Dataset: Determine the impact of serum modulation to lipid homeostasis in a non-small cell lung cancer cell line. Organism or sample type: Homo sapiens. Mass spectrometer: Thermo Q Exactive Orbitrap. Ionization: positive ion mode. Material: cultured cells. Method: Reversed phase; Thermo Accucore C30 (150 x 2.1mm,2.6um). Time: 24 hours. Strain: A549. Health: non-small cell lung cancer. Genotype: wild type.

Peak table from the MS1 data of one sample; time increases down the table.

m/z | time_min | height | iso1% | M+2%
763.563 | 17.54 | 1.1e6 | 62 | -
790.571 | 17.54 | 1.1e6 | 68 | 24
774.600 | 17.54 | 6.3e5 | - | -
776.607 | 17.54 | 5.3e5 | - | -
793.582 | 17.54 | 3.1e5 | - | -
773.518 | 17.54 | 3.0e5 | 70 | -
820.582 | 17.54 | 2.7e5 | - | -
1128.874 | 17.54 | 1.5e5 | - | -
811.286 | 17.55 | 5.9e5 | 44 | 43
589.225 | 17.55 | 4.6e5 | - | -
823.592 | 17.55 | 3.1e5 | - | -
758.283 | 17.55 | 3.0e5 | - | -
787.643 | 17.55 | 2.6e5 | - | -
794.259 | 17.55 | 2.5e5 | 104 | -
756.082 | 17.55 | 1.8e5 | - | -
788.568 | 17.55 | 1.6e5 | - | -
785.636 | 17.56 | 5.0e5 | - | -
783.553 | 17.56 | 4.9e5 | 53 | -
760.552 | 17.56 | 3.7e5 | - | -
754.075 | 17.56 | 2.0e5 | - | -
714.504 | 17.56 | 1.8e5 | - | -
759.094 | 17.57 | 1.8e5 | - | -
454.336 | 17.57 | 1.6e5 | - | -
522.595 | 17.58 | 7.3e5 | 51 | -
758.090 | 17.58 | 1.6e5 | - | -
764.520 | 17.59 | 8.7e5 | 44 | -
767.529 | 17.59 | 7.2e5 | 46 | -
779.570 | 17.59 | 7.1e5 | 36 | 73
777.563 | 17.59 | 6.0e5 | 67 | -
775.555 | 17.59 | 4.0e5 | - | -
779.537 | 17.60 | 2.4e5 | - | -
587.272 | 17.60 | 1.7e5 | - | -
749.061 | 17.60 | 1.6e5 | - | -
757.087 | 17.60 | 1.6e5 | - | -
1133.354 | 17.60 | 1.4e5 | - | -
250.085 | 17.60 | 1.4e5 | - | -
600.467 | 17.60 | 1.3e5 | - | -
759.335 | 17.61 | 1.7e5 | - | -
909.605 | 17.61 | 1.6e5 | - | -
678.541 | 17.61 | 5.6e5 | - | -
751.068 | 17.61 | 1.7e5 | 70 | -
1150.374 | 17.61 | 1.6e5 | - | -
336.309 | 17.61 | 1.4e5 | - | -
1148.366 | 17.61 | 1.4e5 | - | -
796.555 | 17.62 | 2.4e5 | - | -
814.582 | 17.62 | 2.2e5 | - | -
834.217 | 17.62 | 2.0e5 | - | -
417.728 | 17.62 | 1.8e5 | - | -
750.064 | 17.62 | 1.5e5 | - | -
791.539 | 17.63 | 8.2e5 | 49 | -
806.635 | 17.63 | 3.1e5 | - | -
805.585 | 17.63 | 2.9e5 | - | -
807.594 | 17.63 | 2.9e5 | - | -
816.588 | 17.63 | 2.8e5 | - | -
803.624 | 17.63 | 2.1e5 | - | -
681.550 | 17.63 | 1.9e5 | - | -
804.548 | 17.64 | 7.9e5 | - | -
815.586 | 17.64 | 3.1e5 | - | -
749.295 | 17.64 | 2.2e5 | - | -
765.078 | 17.64 | 1.9e5 | 67 | -
758.055 | 17.64 | 1.8e5 | - | -
232.075 | 17.64 | 1.6e5 | - | -
817.592 | 17.65 | 3.9e5 | 65 | 100
700.571 | 17.65 | 3.5e5 | 50 | -
805.632 | 17.65 | 3.0e5 | - | -
396.295 | 17.65 | 3.0e5 | - | -
679.544 | 17.65 | 2.4e5 | - | -
703.212 | 17.65 | 2.2e5 | - | -
802.575 | 17.65 | 2.1e5 | - | -
924.267 | 17.65 | 1.5e5 | - | -
796.260 | 17.66 | 1.0e6 | 41 | -
706.590 | 17.66 | 4.9e5 | - | -
675.506 | 17.66 | 2.3e5 | - | -
812.235 | 17.66 | 2.1e5 | - | -
1078.300 | 17.66 | 1.8e5 | - | -
688.577 | 17.66 | 1.7e5 | - | -
807.558 | 17.67 | 6.2e5 | - | -
556.404 | 17.67 | 3.6e5 | - | -
795.690 | 17.67 | 3.5e5 | - | -
617.465 | 17.67 | 2.5e5 | - | -
806.589 | 17.67 | 2.0e5 | - | -
810.649 | 17.67 | 1.8e5 | - | -
804.629 | 17.67 | 1.8e5 | - | -
477.476 | 17.67 | 1.5e5 | - | -
833.239 | 17.67 | 1.3e5 | - | -
777.612 | 17.68 | 1.1e6 | - | -
830.564 | 17.68 | 6.6e5 | - | -
744.493 | 17.68 | 6.1e5 | 46 | -
805.552 | 17.68 | 4.8e5 | - | -
784.633 | 17.68 | 4.6e5 | - | -
830.656 | 17.68 | 2.5e5 | - | -
803.579 | 17.68 | 2.2e5 | - | -
822.521 | 17.68 | 2.0e5 | - | -
594.159 | 17.68 | 1.4e5 | - | -
801.572 | 17.68 | 1.4e5 | - | -
630.327 | 17.68 | 1.2e5 | - | -
729.535 | 17.69 | 4.5e5 | - | -
834.577 | 17.69 | 3.2e5 | - | -
581.491 | 17.69 | 2.9e5 | - | -
556.172 | 17.69 | 1.4e5 | - | -
731.542 | 17.70 | 6.5e5 | - | -
782.626 | 17.71 | 7.0e5 | - | -
785.637 | 17.71 | 4.1e5 | 29 | -
796.522 | 17.71 | 2.3e5 | - | -
338.216 | 17.71 | 1.7e5 | - | -
728.532 | 17.71 | 1.7e5 | - | -
1000.286 | 17.71 | 1.5e5 | - | -
833.572 | 17.72 | 6.4e5 | - | -
770.507 | 17.72 | 5.6e5 | 39 | -
750.532 | 17.72 | 4.1e5 | - | -
700.538 | 17.72 | 3.6e5 | - | -
831.568 | 17.72 | 3.2e5 | - | -
885.605 | 17.72 | 2.0e5 | - | -
752.520 | 17.72 | 1.9e5 | - | -
888.440 | 17.72 | 1.6e5 | - | -
897.619 | 17.72 | 1.3e5 | - | -
829.652 | 17.73 | 7.1e5 | - | -
703.548 | 17.73 | 6.2e5 | - | -
764.567 | 17.73 | 6.1e5 | - | -
702.543 | 17.73 | 5.7e5 | - | -
776.608 | 17.73 | 5.4e5 | - | -
701.542 | 17.73 | 4.4e5 | - | -
713.582 | 17.73 | 2.8e5 | 47 | -
783.630 | 17.74 | 1.0e6 | - | -
751.536 | 17.74 | 9.3e5 | 41 | 29
704.557 | 17.74 | 7.6e5 | - | -
693.515 | 17.74 | 6.5e5 | 64 | 45
705.557 | 17.74 | 6.3e5 | 41 | 75
699.536 | 17.74 | 3.0e5 | - | -
717.591 | 17.74 | 2.9e5 | - | -
709.568 | 17.74 | 2.6e5 | - | -
698.531 | 17.74 | 2.4e5 | - | -
715.589 | 17.74 | 2.0e5 | - | -
848.645 | 17.74 | 1.9e5 | - | -
606.543 | 17.74 | 1.7e5 | - | -
697.529 | 17.74 | 1.6e5 | - | -
712.487 | 17.74 | 1.3e5 | - | -
756.539 | 17.75 | 4.9e5 | - | -
607.390 | 17.75 | 4.2e5 | - | -
883.598 | 17.75 | 3.8e5 | - | -
712.579 | 17.75 | 2.0e5 | - | -
549.486 | 17.75 | 1.8e5 | - | -
845.635 | 17.75 | 1.5e5 | - | -
800.535 | 17.76 | 1.6e5 | - | -
897.646 | 17.76 | 1.5e5 | - | -
778.534 | 17.76 | 1.5e5 | - | -
777.229 | 17.77 | 1.2e5 | - | -
781.553 | 17.78 | 1.1e6 | - | -
624.415 | 17.78 | 2.2e5 | - | -
895.638 | 17.78 | 2.0e5 | - | -
797.526 | 17.78 | 1.6e5 | - | -
711.576 | 17.78 | 1.5e5 | - | -
729.565 | 17.79 | 7.6e5 | - | -
575.502 | 17.79 | 4.3e5 | 41 | -
572.326 | 17.79 | 1.9e5 | - | -
388.392 | 17.79 | 1.4e5 | - | -
730.569 | 17.79 | 9.1e5 | - | -
726.555 | 17.79 | 7.7e5 | - | -
728.561 | 17.79 | 7.4e5 | - | -
762.503 | 17.79 | 3.7e5 | 56 | -
748.548 | 17.79 | 2.4e5 | - | -
578.512 | 17.79 | 1.7e5 | - | -
893.297 | 17.79 | 1.6e5 | - | -
753.565 | 17.80 | 1.1e6 | 72 | -
731.572 | 17.80 | 8.4e5 | - | -
724.548 | 17.80 | 4.2e5 | - | -
599.502 | 17.80 | 4.2e5 | 34 | -
796.600 | 17.80 | 2.5e5 | - | -
737.695 | 17.80 | 1.8e5 | - | -
739.506 | 17.80 | 1.5e5 | - | -
642.583 | 17.80 | 1.5e5 | - | -
751.558 | 17.81 | 7.5e5 | - | -
710.510 | 17.81 | 7.2e5 | 58 | -
714.541 | 17.81 | 6.6e5 | 38 | -
750.555 | 17.81 | 5.1e5 | - | -
281.050 | 17.81 | 1.8e5 | - | -
712.337 | 17.81 | 1.6e5 | - | -
735.690 | 17.82 | 7.0e5 | - | -
630.543 | 17.82 | 4.1e5 | 34 | 40
887.561 | 17.82 | 2.7e5 | - | -
614.445 | 17.82 | 2.4e5 | - | -
925.659 | 17.82 | 1.7e5 | - | -
322.077 | 17.82 | 1.7e5 | - | -
919.639 | 17.83 | 7.2e5 | 65 | 91
752.561 | 17.83 | 6.7e5 | - | -
627.534 | 17.83 | 4.6e5 | 44 | -
916.629 | 17.83 | 4.6e5 | - | -
577.125 | 17.83 | 4.3e5 | 57 | -
890.573 | 17.83 | 2.6e5 | - | -
696.474 | 17.83 | 2.1e5 | - | -
790.636 | 17.83 | 1.6e5 | - | -
644.590 | 17.83 | 1.5e5 | - | -
712.613 | 17.84 | 1.0e6 | - | -
917.631 | 17.84 | 5.8e5 | 89 | -
923.653 | 17.84 | 4.8e5 | - | -
734.687 | 17.84 | 4.8e5 | - | -
740.559 | 17.84 | 3.8e5 | - | -
915.626 | 17.84 | 3.5e5 | - | -
914.621 | 17.84 | 3.4e5 | - | -
788.294 | 17.84 | 3.2e5 | - | -
